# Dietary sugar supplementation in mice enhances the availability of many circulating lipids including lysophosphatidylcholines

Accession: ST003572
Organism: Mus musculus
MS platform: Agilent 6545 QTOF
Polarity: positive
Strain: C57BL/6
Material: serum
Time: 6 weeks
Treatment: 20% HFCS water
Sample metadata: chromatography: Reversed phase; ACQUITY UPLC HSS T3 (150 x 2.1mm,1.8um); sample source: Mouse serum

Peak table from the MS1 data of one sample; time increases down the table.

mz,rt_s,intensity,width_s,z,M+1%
972.8,1416,3.2e2,3,-,-
961.7,1416,3.0e2,5,-,-
945.7,1417,8.8e2,5,1,68
256.3,1417,8.5e2,74,-,-
988.7,1417,5.2e2,6,1,73
987.7,1417,4.1e2,4,-,-
980.9,1417,8.1e2,6,-,-
956.8,1417,7.8e2,6,-,-
1022.9,1417,7.1e2,8,-,-
955.9,1417,5.2e2,13,-,-
1000.8,1418,7.1e2,6,-,-
686.6,1418,1.3e3,4,1,46
922.8,1418,9.6e2,3,-,-
284.3,1418,4.9e2,10,-,-
939.8,1418,3.5e2,6,1,94
827.7,1419,1.4e3,4,1,52
936.8,1419,1.4e3,5,1,56
866.8,1419,1.1e3,5,1,58
716.6,1419,4.3e2,3,-,-
370.4,1419,3.5e2,6,-,-
963.8,1419,3.4e2,6,-,-
1143.0,1420,2.0e3,5,1,88
1157.0,1420,8.6e2,4,1,99
869.7,1420,7.7e2,5,1,53
367.3,1420,5.1e2,4,-,-
948.9,1421,8.2e2,4,1,41
936.8,1421,7.1e2,3,-,-
1055.9,1421,7.1e2,5,1,97
908.9,1422,8.2e2,2,-,-
440.4,1422,4.3e2,2,-,-
962.8,1422,4.0e2,5,-,-
889.8,1422,1.0e3,6,1,86
915.8,1423,1.8e3,5,-,-
896.7,1423,6.5e2,9,1,48
1047.9,1423,4.0e2,5,-,-
672.4,1423,3.1e2,7,-,-
916.8,1424,1.7e3,6,1,48
857.8,1424,6.3e2,6,1,57
895.7,1425,1.1e3,8,-,-
941.8,1425,5.5e2,6,-,-
956.9,1425,1.7e3,4,1,75
1351.4,1425,9.6e2,4,1,101
848.5,1425,4.9e2,136,-,-
1350.4,1426,6.9e2,4,-,-
700.6,1426,5.0e2,3,1,63
716.6,1427,4.8e2,4,-,-
1378.4,1427,3.3e2,3,1,114
836.8,1427,1.7e3,2,-,-
283.3,1427,6.5e2,4,-,-
937.7,1427,3.8e2,3,-,-
938.8,1428,4.7e2,3,-,-
912.8,1428,1.1e3,9,1,68
921.7,1428,6.6e2,12,-,-
700.5,1428,4.9e2,4,-,-
964.7,1429,7.2e2,4,1,49
864.8,1429,1.8e3,2,-,-
810.8,1429,1.3e3,5,1,58
929.8,1429,7.9e2,4,-,-
880.8,1429,7.2e2,8,1,60
1046.9,1429,6.4e2,6,1,79
938.8,1429,4.7e2,6,1,76
284.3,1429,3.4e2,8,-,-
1034.9,1430,1.6e3,5,1,72
981.8,1430,5.1e2,4,-,-
501.4,1430,4.2e2,10,-,-
841.7,1430,6.4e2,5,1,78
1003.8,1430,3.3e2,4,-,-
867.7,1431,1.9e3,5,1,68
283.3,1431,8.3e2,3,-,-
748.5,1431,3.9e2,12,-,-
515.4,1432,5.4e2,10,-,-
893.8,1432,1.9e3,5,1,56
382.4,1432,4.8e2,5,-,-
700.6,1432,4.0e2,4,-,-
338.3,1433,5.9e2,36,-,-
990.7,1433,4.5e2,7,-,-
487.4,1433,3.4e2,8,-,-
381.4,1433,1.1e3,6,-,-
672.4,1433,4.5e2,10,-,-
989.7,1433,4.0e2,2,-,-
662.6,1434,5.9e2,5,-,-
979.8,1434,7.9e2,9,1,53
225.2,1434,3.4e2,5,-,-
700.6,1434,3.4e2,2,-,-
914.8,1435,1.7e3,6,1,75
484.4,1435,5.1e2,100,-,-
663.5,1435,4.6e2,6,-,-
709.5,1435,1.1e3,3,1,52
1364.1,1435,9.6e2,3,1,135
1036.9,1435,8.2e2,8,1,70
908.7,1435,4.2e2,9,-,-
529.5,1435,3.7e2,4,-,-
1048.9,1435,3.6e2,7,-,-
203.2,1436,1.4e3,3,-,-
287.3,1436,1.2e3,4,-,-
1426.4,1436,1.1e3,4,1,63
205.2,1436,9.5e2,3,-,-
982.9,1436,7.4e2,9,-,-
949.8,1436,6.3e2,3,-,-
1424.4,1436,5.3e2,4,1,130
